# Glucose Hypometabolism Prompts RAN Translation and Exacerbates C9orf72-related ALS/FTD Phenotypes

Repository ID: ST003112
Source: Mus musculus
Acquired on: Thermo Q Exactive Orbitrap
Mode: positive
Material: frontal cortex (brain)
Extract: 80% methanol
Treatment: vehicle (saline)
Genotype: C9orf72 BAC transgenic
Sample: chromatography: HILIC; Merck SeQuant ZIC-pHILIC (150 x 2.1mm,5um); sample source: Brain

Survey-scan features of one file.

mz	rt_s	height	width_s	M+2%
121.039	537	2.0e5	11	-
184.071	537	1.5e5	10	-
128.070	537	8.3e4	49	-
180.076	537	7.2e4	10	-
140.047	537	7.0e4	10	-
227.113	537	6.1e4	19	-
417.028	537	5.0e4	8	-
291.009	537	4.5e4	9	-
286.995	537	3.6e4	9	-
117.074	537	3.0e4	16	-
185.064	537	3.0e4	9	-
289.175	537	2.9e4	11	-
214.082	537	2.7e4	8	-
163.125	537	2.7e4	24	-
164.091	537	2.6e4	10	-
388.988	537	2.5e4	8	-
278.123	537	2.5e4	15	-
374.104	537	2.4e4	9	-
197.089	538	2.9e5	11	-
268.103	538	2.6e5	33	-
294.144	538	1.3e5	13	-
122.060	538	6.9e4	22	-
230.113	538	5.9e4	10	-
171.089	538	5.4e4	11	-
157.097	538	5.4e4	39	-
125.107	538	4.3e4	38	-
112.039	538	3.8e4	22	-
285.155	538	3.4e4	10	-
272.133	538	3.3e4	11	-
130.122	538	3.0e4	41	-
293.062	538	2.8e4	10	-
150.091	538	2.5e4	38	-
288.143	538	2.5e4	9	-
277.088	540	2.0e5	11	-
176.139	540	1.4e5	24	-
112.075	540	8.3e4	27	-
138.091	540	5.4e4	37	-
213.063	540	5.0e4	11	-
150.055	540	4.3e4	39	-
128.081	540	4.2e4	37	-
